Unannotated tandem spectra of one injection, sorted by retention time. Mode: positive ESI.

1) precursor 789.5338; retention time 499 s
# Mass I
789.5336 100

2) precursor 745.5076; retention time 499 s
# Mass I
745.5074 100

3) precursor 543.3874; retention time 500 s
# Mass I
200.9517 42
311.2960 5
540.5285 5
543.3885 100

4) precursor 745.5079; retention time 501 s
# Mass I
745.5073 100

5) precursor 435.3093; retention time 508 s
# Mass I
128.9536 14
184.8916 9
435.3053 100

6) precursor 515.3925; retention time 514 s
# Mass I
190.9222 4
256.2627 5
283.2642 6
515.3917 100

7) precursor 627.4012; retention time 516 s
# Mass I
158.9669 4
200.9513 9
216.9261 9
218.9203 5
226.9514 11
542.0152 4
623.8920 6
624.0329 43
625.0399 11
627.3998 100

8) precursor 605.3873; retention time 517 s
# Mass I
64.9771 2
200.9508 19
216.9250 2
226.9531 2
311.2968 2
336.9270 2
605.3876 100

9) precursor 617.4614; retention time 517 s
# Mass I
289.9440 3
331.9517 4
393.9696 6
413.9777 7
415.9727 4
455.9854 7
475.9966 7
477.9892 11
540.0070 28
558.0177 11
583.3732 14
583.8793 10
584.3745 6
617.4604 100

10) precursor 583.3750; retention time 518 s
# Mass I
311.2965 3
581.3514 1
583.3745 100

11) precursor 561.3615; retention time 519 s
# Mass I
90.9766 2
158.9630 1
218.9182 1
226.9514 1
311.2967 3
312.2963 1
561.3605 100

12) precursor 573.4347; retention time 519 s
# Mass I
242.8509 3
539.3474 20
539.8481 17
540.3497 4
571.3958 2
573.4354 100

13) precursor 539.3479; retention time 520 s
# Mass I
200.9521 12
226.9563 1
256.2615 1
282.2922 1
311.2945 6
539.3481 100

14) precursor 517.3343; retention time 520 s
# Mass I
184.8866 2
200.9485 1
311.2940 4
517.3352 100

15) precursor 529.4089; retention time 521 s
# Mass I
158.9656 4
190.9216 5
200.9511 19
226.9487 4
495.3297 5
529.4071 100

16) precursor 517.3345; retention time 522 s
# Mass I
184.8901 2
185.8879 2
311.2928 1
517.3340 100

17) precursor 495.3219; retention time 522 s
# Mass I
90.9781 4
158.9643 5
184.8876 3
226.9464 2
311.2994 2
495.3219 100

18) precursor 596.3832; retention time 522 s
# Mass I
64.9812 2
90.9760 2
190.9253 2
200.9518 14
216.9254 3
311.2953 2
312.3284 3
320.8731 1
596.3818 100

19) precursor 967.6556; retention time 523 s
# Mass I
158.9643 2
200.9506 2
216.9232 1
221.8643 1
226.9510 5
311.2913 1
312.2993 1
352.8929 1
352.9162 2
378.9117 1
488.8925 2
624.8640 1
965.5928 1
967.6552 100

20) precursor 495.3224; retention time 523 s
# Mass I
90.9769 13
158.9641 18
184.8902 7
226.9501 21
242.8450 12
493.2202 7
495.3210 100

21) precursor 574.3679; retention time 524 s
# Mass I
158.9673 2
184.8886 2
337.3095 2
572.0530 2
574.3672 100

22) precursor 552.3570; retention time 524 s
# Mass I
90.9793 1
158.9622 2
226.9470 1
242.8487 1
280.8934 1
337.3072 1
550.6268 3
552.3557 100

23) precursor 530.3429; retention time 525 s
# Mass I
89.0604 1
90.9767 1
158.9647 1
190.9219 1
200.9515 5
337.3064 2
530.3427 100

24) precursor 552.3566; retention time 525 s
# Mass I
90.9774 4
158.9673 4
226.9470 4
337.3057 5
550.6263 26
552.3568 100

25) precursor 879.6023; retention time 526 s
# Mass I
158.9646 1
200.9534 1
216.9328 1
226.9525 2
336.9261 1
404.9212 1
850.5368 1
877.5664 1
879.6024 100

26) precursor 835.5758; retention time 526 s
# Mass I
226.9520 2
833.5597 6
835.5760 100

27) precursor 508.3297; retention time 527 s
# Mass I
90.9799 2
184.8893 2
283.2658 2
508.3279 100

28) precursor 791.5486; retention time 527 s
# Mass I
789.5370 1
791.5500 100

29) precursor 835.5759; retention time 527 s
# Mass I
158.9633 4
200.9535 2
226.9520 15
362.9257 3
368.8876 1
430.9137 3
833.5605 4
835.5754 100

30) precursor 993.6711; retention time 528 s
# Mass I
158.9639 7
200.9524 4
226.9487 9
310.9256 2
378.9124 3
446.8951 4
514.8004 3
514.8877 3
582.8746 2
993.6707 100

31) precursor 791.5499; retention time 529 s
# Mass I
90.9772 1
158.9612 2
200.9522 3
216.9244 2
226.9534 3
320.8642 1
516.7975 1
598.8524 1
768.7911 2
788.4952 3
788.9877 1
789.5352 35
791.5482 100

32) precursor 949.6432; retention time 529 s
# Mass I
158.9633 5
200.9527 3
226.9520 5
336.9259 4
404.9104 3
430.9130 1
472.8981 2
540.8159 1
747.5176 2
949.6422 100

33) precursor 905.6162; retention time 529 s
# Mass I
158.9622 1
200.9506 1
226.9515 3
336.9265 1
362.9273 1
430.9172 1
903.6106 1
905.6176 100

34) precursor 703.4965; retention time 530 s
# Mass I
90.9769 1
226.9513 3
703.4968 100

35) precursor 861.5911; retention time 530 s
# Mass I
158.9613 1
200.9515 1
226.9513 1
859.5690 1
861.5910 100

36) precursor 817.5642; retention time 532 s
# Mass I
200.9493 1
226.9487 1
793.4869 1
817.5640 100

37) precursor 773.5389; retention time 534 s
# Mass I
158.9632 1
200.9539 1
226.9513 3
232.9098 1
329.2458 1
362.9224 1
633.1469 1
636.1658 1
707.4539 1
725.1223 1
725.4418 1
771.5159 1
773.5388 100

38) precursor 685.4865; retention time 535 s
# Mass I
140.0651 1
200.9499 1
216.9233 2
218.9196 1
226.9504 3
280.8975 1
352.8973 1
649.1535 1
683.4423 1
685.4863 100

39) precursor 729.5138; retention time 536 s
# Mass I
158.9630 4
200.9507 5
226.9503 15
318.8709 4
320.8647 6
710.1084 4
727.4420 5
729.5139 100

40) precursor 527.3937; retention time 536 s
# Mass I
128.9532 5
184.8877 14
200.9539 9
252.8780 7
525.2864 9
527.3907 100

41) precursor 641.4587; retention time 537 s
# Mass I
158.9612 2
184.8896 1
216.9229 1
226.9546 2
283.2669 2
311.2951 4
312.3042 1
638.6020 2
641.4597 100

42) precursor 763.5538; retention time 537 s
# Mass I
158.9649 3
200.9525 3
216.9216 8
226.9515 16
227.9527 3
352.8958 4
420.8888 2
730.4883 2
730.9960 2
739.4677 3
739.7960 3
760.4859 2
761.9988 2
763.5555 100

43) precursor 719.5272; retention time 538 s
# Mass I
158.9631 1
174.9505 1
184.8873 1
200.9537 2
226.9523 2
242.9390 1
310.9274 2
326.9058 1
336.9246 1
378.9141 1
388.8466 1
446.8991 1
448.7906 1
719.5285 100

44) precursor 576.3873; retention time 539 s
# Mass I
216.9218 4
574.3698 59
574.8698 35
576.3859 100

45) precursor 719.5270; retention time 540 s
# Mass I
117.0936 5
158.9644 12
174.9465 7
200.9502 14
226.9541 16
310.9263 14
378.9181 12
686.4537 10
695.4344 8
696.1006 6
719.5274 100

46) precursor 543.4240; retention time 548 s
# Mass I
64.9779 2
90.9779 1
158.9653 2
184.8915 2
200.9523 12
201.9572 1
216.9232 1
226.8774 1
226.9510 1
252.8745 1
283.2605 1
311.2970 1
540.5355 1
543.4235 100

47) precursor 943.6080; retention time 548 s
# Mass I
133.0837 3
158.9631 7
200.9515 12
226.9510 17
227.9544 4
307.2640 5
336.9272 6
794.4795 3
794.9788 9
795.9847 4
877.5488 4
941.5864 3
943.6069 100

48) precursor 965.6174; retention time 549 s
# Mass I
90.9772 10
158.9607 11
200.9515 12
216.9244 6
226.9512 51
352.8979 9
420.8942 11
488.8882 9
556.8698 9
692.8575 6
899.5806 8
900.0755 9
900.5912 11
965.6224 100

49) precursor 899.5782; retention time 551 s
# Mass I
90.9756 5
158.9652 12
200.9499 6
216.9243 6
218.9171 7
226.9531 33
336.9261 6
352.9054 17
420.9060 9
488.8821 7
556.8733 8
750.4698 7
834.0415 8
899.5775 100

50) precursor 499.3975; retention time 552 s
# Mass I
90.9775 22
158.9629 25
164.9222 3
182.8938 3
184.8890 9
226.9507 25
252.8744 5
320.8593 3
346.7849 3
499.3948 100

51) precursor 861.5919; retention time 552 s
# Mass I
90.9785 1
140.0710 1
158.9634 1
200.9516 4
226.9505 6
320.8623 2
352.9132 1
388.8496 2
420.8835 1
456.8379 3
524.8281 1
834.0535 1
861.5911 100

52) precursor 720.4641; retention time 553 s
# Mass I
90.9765 4
158.9659 3
174.9536 11
200.9533 10
226.9514 6
242.9400 6
243.9441 3
252.8748 8
310.8346 7
310.9301 9
320.8669 5
378.9162 7
718.7790 6
720.4620 100

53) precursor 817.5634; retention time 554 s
# Mass I
90.9782 1
158.9654 1
200.9504 1
216.9230 1
226.9512 2
420.8903 1
817.5649 100

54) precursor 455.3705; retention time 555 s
# Mass I
184.8894 12
455.3707 100

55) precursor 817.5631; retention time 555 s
# Mass I
90.9756 2
158.9645 3
200.9546 4
216.9253 4
226.9524 7
352.8997 2
362.9271 1
378.9145 2
410.8530 2
817.5656 100

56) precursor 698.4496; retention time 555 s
# Mass I
158.9639 5
166.9235 1
200.9533 3
226.9504 15
227.1998 2
362.8533 2
362.9265 3
698.4500 100

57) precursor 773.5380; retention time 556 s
# Mass I
90.9774 1
158.9640 1
174.9566 1
200.9498 2
216.9310 1
226.9515 6
232.9104 1
310.9314 1
336.9298 1
362.9257 1
368.8920 1
430.9114 1
676.4458 1
773.5385 100

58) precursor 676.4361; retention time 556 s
# Mass I
140.0659 1
158.9625 1
200.9516 22
226.9499 2
227.2037 3
336.9252 7
404.9143 2
674.7535 2
676.4362 100

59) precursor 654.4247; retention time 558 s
# Mass I
90.9777 1
158.9645 1
184.8912 1
200.9526 2
216.9232 1
226.9516 2
227.1987 4
242.9385 1
320.8600 1
652.8989 1
654.4248 100

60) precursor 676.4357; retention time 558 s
# Mass I
64.9776 5
90.9790 6
158.9637 7
184.8897 4
200.9523 86
226.9487 9
268.9394 3
336.9251 31
404.9166 11
472.8977 4
642.4244 3
656.0845 3
674.7606 4
676.4353 100

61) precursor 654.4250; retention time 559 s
# Mass I
158.9633 3
174.9488 1
200.9511 2
216.9212 3
226.9509 3
242.9349 1
252.8740 1
253.8767 1
310.9171 1
326.9193 1
654.4236 100

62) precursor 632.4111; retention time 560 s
# Mass I
90.9770 1
158.9642 1
200.9538 1
226.8781 1
226.9498 3
227.2004 2
294.8654 1
430.8406 1
612.0432 1
632.4111 100

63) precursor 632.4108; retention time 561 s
# Mass I
90.9769 1
158.9628 4
184.8880 1
200.9544 1
226.8815 1
226.9508 6
227.2005 3
294.8639 2
362.8551 1
430.8356 1
632.4106 100

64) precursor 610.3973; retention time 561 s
# Mass I
200.9518 7
227.2000 3
228.2071 1
336.9267 1
610.3974 100

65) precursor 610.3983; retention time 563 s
# Mass I
200.9521 10
227.2002 2
336.9267 1
610.3979 100

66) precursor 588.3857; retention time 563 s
# Mass I
227.2019 2
588.3842 100

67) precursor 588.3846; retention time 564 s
# Mass I
227.1997 2
588.3842 100

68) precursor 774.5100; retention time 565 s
# Mass I
158.9640 13
174.9510 5
200.9536 21
226.9520 29
336.9268 8
362.9261 10
378.9148 4
436.8703 4
625.3845 12
625.8875 10
626.3868 6
771.5189 5
772.0225 5
774.5116 100

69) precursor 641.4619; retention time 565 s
# Mass I
90.9764 5
174.9500 6
200.9526 22
226.9546 9
283.2649 15
310.9265 5
311.2944 7
312.3005 5
320.8548 4
566.3745 7
638.6069 5
639.3917 5
639.6086 5
641.4600 100

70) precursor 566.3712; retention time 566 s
# Mass I
158.9643 1
226.9514 2
227.2004 1
566.3710 100

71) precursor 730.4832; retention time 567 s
# Mass I
158.9641 10
200.9505 5
216.9245 8
226.9503 5
252.8779 14
256.9637 3
320.8653 9
456.8407 5
581.3616 12
581.8623 9
582.3578 8
686.4366 4
728.5012 3
730.4830 100

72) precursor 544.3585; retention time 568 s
# Mass I
200.9509 1
227.2007 1
544.3581 100

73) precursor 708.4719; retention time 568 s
# Mass I
90.9781 6
158.9632 11
200.9527 53
226.9498 17
232.9106 6
310.8381 8
310.9298 6
336.9275 12
404.9145 6
544.3563 7
559.3452 12
559.8395 11
705.4775 6
708.4716 100

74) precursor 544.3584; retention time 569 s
# Mass I
90.9738 1
158.9648 2
184.8892 2
185.8862 1
200.9512 4
216.9223 2
226.8776 2
226.9486 1
227.1991 1
252.8745 2
294.8612 1
541.5360 1
544.3585 100

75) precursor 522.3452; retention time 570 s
# Mass I
90.9761 1
158.9650 1
184.8871 2
216.9222 1
227.1988 2
252.8751 2
320.8624 1
522.3444 100

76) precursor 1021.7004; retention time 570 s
# Mass I
227.2003 1
1021.7014 100

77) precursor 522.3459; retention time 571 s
# Mass I
80.9476 1
90.9780 1
158.9663 2
184.8887 7
200.9520 2
226.9528 1
227.2023 1
252.8755 7
320.8629 1
522.3451 100

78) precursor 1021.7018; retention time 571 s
# Mass I
158.9641 1
200.9535 1
226.9526 2
1021.7018 100

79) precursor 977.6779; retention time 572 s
# Mass I
977.6747 100

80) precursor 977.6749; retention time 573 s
# Mass I
977.6750 100

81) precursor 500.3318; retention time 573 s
# Mass I
90.9770 21
158.9637 66
184.8885 31
226.8780 4
226.9512 47
252.8769 21
500.3308 100

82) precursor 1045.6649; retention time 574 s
# Mass I
158.9645 19
200.9525 14
226.9515 57
362.9243 13
430.9129 18
498.9009 9
504.8572 11
566.8845 7
640.8290 8
933.6319 11
977.6740 100
978.6827 55
979.6807 23
1042.7560 8

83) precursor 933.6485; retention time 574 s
# Mass I
227.2001 1
933.6488 100

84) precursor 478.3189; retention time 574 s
# Mass I
80.9478 14
158.9639 15
216.9210 30
242.8463 15
475.2937 18
478.3161 100

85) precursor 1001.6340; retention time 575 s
# Mass I
158.9643 3
200.9509 3
226.9511 9
933.6469 100
934.6519 56
935.6545 15
936.6628 4
998.7222 3

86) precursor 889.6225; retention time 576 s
# Mass I
227.2013 1
889.6228 100

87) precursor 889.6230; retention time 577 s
# Mass I
889.6226 100

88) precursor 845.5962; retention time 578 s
# Mass I
845.5962 100

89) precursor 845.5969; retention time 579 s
# Mass I
845.5970 100

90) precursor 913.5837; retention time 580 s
# Mass I
158.9627 3
200.9510 6
216.9213 3
226.9516 9
336.9245 3
368.8853 2
472.8990 3
504.8622 2
845.5961 100
846.6012 45
847.6065 15
848.6006 4
909.6509 2

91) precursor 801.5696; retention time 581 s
# Mass I
801.5703 100

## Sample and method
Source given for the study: Marine Sediment
Mass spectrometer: impact
Study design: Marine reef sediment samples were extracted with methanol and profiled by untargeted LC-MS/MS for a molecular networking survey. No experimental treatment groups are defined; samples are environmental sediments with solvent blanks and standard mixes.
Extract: 50% methanol
Method: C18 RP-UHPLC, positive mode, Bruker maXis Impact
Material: marine reef sediment
Study: SEED Sediment Samples Dec 2018
Tags: Marine Sediment, Reef, Soil
